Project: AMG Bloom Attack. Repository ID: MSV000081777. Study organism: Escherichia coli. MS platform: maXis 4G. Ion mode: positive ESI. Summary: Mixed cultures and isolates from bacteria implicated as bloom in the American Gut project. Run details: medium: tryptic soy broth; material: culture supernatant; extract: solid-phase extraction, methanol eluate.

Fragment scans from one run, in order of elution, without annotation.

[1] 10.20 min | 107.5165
s 40-100%: 86.0045 95.0104
m 10-40%: 77.0012 79.0563 81.9516 84.0150 86.9723 87.0013 88.9339 94.0106 96.0114 98.0148 100.0128 104.0139

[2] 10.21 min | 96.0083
s 40-100%: 86.0059
m 10-40%: 87.0015 93.0200 94.0109 96.0079
w 0-10%: 90.9441

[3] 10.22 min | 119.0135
s 40-100%: 85.0056 105.0131 106.0146 108.0136 119.0136
m 10-40%: 76.9320 78.9829 83.9228 87.9681 89.9671 94.0105 97.0170 97.0266 107.0175

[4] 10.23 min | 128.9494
s 40-100%: 128.9493
m 10-40%: 84.0775 85.0060 89.9401 105.0653 111.9650
w 0-10%: 88.9069 90.9441 119.0153 125.9628

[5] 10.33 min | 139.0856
s 40-100%: 121.0772 139.0861
w 0-10%: 84.9248 85.0066 94.0643 99.9449 109.0742 110.0774 115.9674 116.0347 116.9847 121.0560 128.9621 131.9711

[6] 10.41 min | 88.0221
s 40-100%: 86.0061 86.0356

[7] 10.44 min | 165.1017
s 40-100%: 165.0993
m 10-40%: 84.9600 102.9688 119.0494 122.0498 123.0933 125.0345 132.9744 145.0645 147.0916 149.0626
w 0-10%: 120.9815 125.0834 133.0779

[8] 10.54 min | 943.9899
s 40-100%: 943.9866
m 10-40%: 211.1444 874.5281
w 0-10%: 305.0434 395.0868 469.8321 509.8061 563.5991 574.1392 636.3563 669.0781 713.5319 740.9017 790.3622

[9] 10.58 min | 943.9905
s 40-100%: 943.9863
m 10-40%: 215.9264 346.7889 584.9955 592.3354 602.7941 618.7495 622.0509 661.7183 672.7718 675.8386 698.0690 706.2487 751.1064

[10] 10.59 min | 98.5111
s 40-100%: 87.0036
m 10-40%: 96.0071
w 0-10%: 94.9931 95.0094 97.0074

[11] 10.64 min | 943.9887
s 40-100%: 243.9298 267.7952 302.7885 395.3347 430.2240 481.3919 522.9655 530.3544 575.7584 629.7776 675.3742 676.8354 682.7922 837.1948

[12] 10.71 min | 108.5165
s 40-100%: 87.0038 96.0085
m 10-40%: 86.0063 95.0148
w 0-10%: 77.9937 99.9458 105.0126

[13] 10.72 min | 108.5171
s 40-100%: 87.0029 96.0086
m 10-40%: 77.9955 95.0121
w 0-10%: 96.0885 99.0424 104.0164 104.0367 105.0141 105.9259

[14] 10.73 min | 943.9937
s 40-100%: 943.9893
m 10-40%: 244.9446 401.2320 463.6651 483.5010 525.2941 534.2408 650.9072 654.7727 850.3408
w 0-10%: 251.1380 614.3571 630.1934 723.4835

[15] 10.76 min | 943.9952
s 40-100%: 944.0009
m 10-40%: 211.1310 261.9005 377.9179 383.1041 385.7811 421.3651 493.0055 525.3969 604.3245 634.4330 733.3936 777.8343 917.5685

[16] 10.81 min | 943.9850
s 40-100%: 943.9963
m 10-40%: 586.9721 677.9789
w 0-10%: 262.9493 421.6861 427.1078 458.7788 512.3501 597.9512 650.1646 665.3372 677.6561 693.9357 701.8941

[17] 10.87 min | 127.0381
s 40-100%: 127.0377
m 10-40%: 100.0842
w 0-10%: 101.0590 109.0293

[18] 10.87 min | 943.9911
s 40-100%: 943.9943
m 10-40%: 123.0932 197.1273 250.9142 349.8389 380.8967 420.0794 436.0981 484.4813 497.8964 609.2215 666.0627 779.0699 856.7009

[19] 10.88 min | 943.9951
s 40-100%: 943.9847
m 10-40%: 514.3790 574.4511
w 0-10%: 242.3038 315.1663 437.1732 495.6998 591.7335 608.3702 624.7243 668.3481 732.7311 747.7955 771.6951

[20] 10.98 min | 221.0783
s 40-100%: 221.0790
m 10-40%: 157.9740
w 0-10%: 84.0814 99.9412 120.0799 131.0006 149.0255 161.9868 173.9836 180.9880 181.0754 196.9629 211.1427 216.9708

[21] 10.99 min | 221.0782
s 40-100%: 221.0797
m 10-40%: 137.0031 158.9121 176.0652 187.0615 189.0108 210.0795
w 0-10%: 95.0948 97.0300 134.0699 138.0838 181.0035 194.1533 215.0145

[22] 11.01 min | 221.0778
s 40-100%: 221.0789
m 10-40%: 139.0322 161.0804 164.9860 180.9858 201.1217 204.0804 211.1382 215.0244
w 0-10%: 83.0237 139.9647 159.9637 205.1189 214.9349

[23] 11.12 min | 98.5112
s 40-100%: 87.0030 96.0085
m 10-40%: 88.0209 90.9460 95.0102

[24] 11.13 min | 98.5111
s 40-100%: 87.0034 88.0206 96.0078
m 10-40%: 88.0055 91.0090 95.0098
w 0-10%: 85.9917 86.0062

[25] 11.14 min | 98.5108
s 40-100%: 87.0040 96.0094
m 10-40%: 78.9694
w 0-10%: 82.9880 90.9472 91.9434

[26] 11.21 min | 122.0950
s 40-100%: 105.0694
m 10-40%: 95.0486 122.0953
w 0-10%: 115.9409

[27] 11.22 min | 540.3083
s 40-100%: 200.1402 215.1378
m 10-40%: 141.1005 228.1356 268.0500 305.0324 319.6852 359.2039 395.4869 400.4261 427.2442 498.4977 507.5062 538.3102

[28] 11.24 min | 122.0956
s 40-100%: 105.0684
m 10-40%: 105.0345 106.0450 122.0973
w 0-10%: 90.9684

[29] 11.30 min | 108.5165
s 40-100%: 87.0037 96.0078
m 10-40%: 77.9940 86.0064 99.9481 105.0131
w 0-10%: 81.0315 88.0189

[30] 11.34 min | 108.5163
s 40-100%: 87.0028
m 10-40%: 96.0088 105.0109
w 0-10%: 82.9968 87.0679 90.9467 95.9864 99.0126

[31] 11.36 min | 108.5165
s 40-100%: 87.0033 96.0087
m 10-40%: 105.0168
w 0-10%: 81.9368 95.0129 100.0186 104.0169

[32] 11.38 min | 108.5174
s 40-100%: 87.0029 96.0075
m 10-40%: 105.0129
w 0-10%: 89.9417 90.9457 93.0194 95.0089

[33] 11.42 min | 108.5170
s 40-100%: 87.0025 96.0085
m 10-40%: 78.0007 86.0040 90.9064 105.0139
w 0-10%: 97.0107 98.0875 99.1173

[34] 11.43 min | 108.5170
s 40-100%: 87.0032 96.0079
m 10-40%: 78.0022 86.0057
w 0-10%: 82.9933 89.0774 95.0069 99.9478 106.0145

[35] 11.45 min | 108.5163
s 40-100%: 82.0634 87.0040 96.0061
m 10-40%: 77.0047 86.0037 86.9815 87.9785 95.0162 95.9768
w 0-10%: 96.1148

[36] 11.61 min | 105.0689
s 40-100%: 105.0683
m 10-40%: 104.0715 104.9533
w 0-10%: 104.1055

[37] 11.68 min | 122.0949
s 40-100%: 105.0677
m 10-40%: 122.0951
w 0-10%: 83.0606 104.0571 120.0825

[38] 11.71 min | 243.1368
s 40-100%: 243.1355
m 10-40%: 98.0356 169.1736 181.1487 207.1548 214.0900 225.1534
w 0-10%: 79.0561 85.0298 98.0563 120.0758 149.1194 197.1536 221.9439

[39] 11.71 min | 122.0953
s 40-100%: 105.0683
m 10-40%: 79.0535 106.0758 122.0960
w 0-10%: 98.9897

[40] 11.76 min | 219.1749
s 40-100%: 219.1756
w 0-10%: 137.9226 145.0993 151.9556 162.1381 163.1108 178.9397 190.1071 195.0196 197.9239 200.1282 201.1233

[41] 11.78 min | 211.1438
s 40-100%: 211.1454
m 10-40%: 86.0943
w 0-10%: 96.0214 98.0591 99.0569 114.0842 136.0984 140.1409 152.0680 154.0737 155.0820 170.0846 183.1576

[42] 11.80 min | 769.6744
s 40-100%: 213.0065 769.6736
m 10-40%: 164.9863 178.9992 180.9797 194.9944 196.9755 197.0112 198.0119 198.9894 210.9940 214.9852 216.9979 229.0042

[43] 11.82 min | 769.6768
s 40-100%: 769.6770
m 10-40%: 164.9828 179.0006 194.9951 197.0107 198.9892 210.9884 213.0054 214.9855 229.0006 232.9990 247.0146
w 0-10%: 196.9760 214.0075

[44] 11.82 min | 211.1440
s 40-100%: 211.1450
m 10-40%: 86.0942
w 0-10%: 87.0962 98.0570 114.0806 138.1282 168.1395 177.1015 178.0563 183.1539 195.0783 195.1225

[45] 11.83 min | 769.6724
s 40-100%: 769.6747
m 10-40%: 179.0009 194.9957 196.9750 197.0106 213.0071 229.0020
w 0-10%: 164.9856 180.9806 198.9898 210.9913 214.9854 232.9947 247.0099

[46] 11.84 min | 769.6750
s 40-100%: 769.6733
m 10-40%: 179.0002 180.9800 194.9943 196.9732 197.0103 213.0061 229.0017 247.0130
w 0-10%: 164.9829 198.0098 198.9901 214.9849 230.0028

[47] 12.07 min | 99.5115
s 40-100%: 97.0089
m 10-40%: 88.0041 98.0028
w 0-10%: 78.9960 87.0112 89.0008

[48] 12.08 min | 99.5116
s 40-100%: 88.0038 97.0100
m 10-40%: 98.0063
w 0-10%: 74.9340 89.0020 97.9331

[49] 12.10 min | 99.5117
s 40-100%: 97.0085
m 10-40%: 79.9960 88.0033 98.0064
w 0-10%: 74.9370 78.9996 89.0050 96.9072 96.9876

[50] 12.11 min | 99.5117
s 40-100%: 97.0080
m 10-40%: 77.0276 88.0023 91.0036 98.0060
w 0-10%: 88.0237 89.0015

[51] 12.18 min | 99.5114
s 40-100%: 88.0027 97.0092
m 10-40%: 87.0038 88.0246 89.0239 96.0140
w 0-10%: 94.9273 96.1315 97.1083

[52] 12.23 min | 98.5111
s 40-100%: 96.0092
m 10-40%: 87.0038 88.0042 88.0224
w 0-10%: 78.0042 86.0054 97.0056

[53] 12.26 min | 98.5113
s 40-100%: 87.0043 96.0093
m 10-40%: 82.9906 95.0107
w 0-10%: 86.0047 88.0029 88.0216 90.9454 90.9593 92.0208 97.0081

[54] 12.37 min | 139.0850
s 40-100%: 139.0856
m 10-40%: 97.9913 98.0951 109.0273 109.0751 111.0915 120.0629 121.0745
w 0-10%: 99.0419 115.0135

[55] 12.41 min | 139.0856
s 40-100%: 139.0867
m 10-40%: 94.0655 97.0225 120.0395 121.0793 134.0131 135.0420
w 0-10%: 116.9713 122.0568 123.0294 126.9696 127.0389 137.0515

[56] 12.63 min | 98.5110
s 40-100%: 87.0028 96.0083
m 10-40%: 88.0989
w 0-10%: 77.9987 86.0060 88.0221 90.9487

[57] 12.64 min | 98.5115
s 40-100%: 87.0042 96.0094
m 10-40%: 77.9976 95.0088

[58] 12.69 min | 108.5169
s 40-100%: 87.0028 96.0094
m 10-40%: 95.0070 105.0110
w 0-10%: 82.0725 96.0444

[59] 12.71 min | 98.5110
s 40-100%: 87.0035
m 10-40%: 96.0089
w 0-10%: 79.0198 86.0025 88.0493 97.0086

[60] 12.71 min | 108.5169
s 40-100%: 87.0033 96.0089 105.0151
m 10-40%: 99.9488 104.0107
w 0-10%: 89.9379 90.9019

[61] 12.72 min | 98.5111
s 40-100%: 96.0074
m 10-40%: 77.9964 87.0024 88.0258 95.0111
w 0-10%: 86.9081

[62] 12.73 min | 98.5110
s 40-100%: 87.0046 96.0082
w 0-10%: 79.0216 95.0130
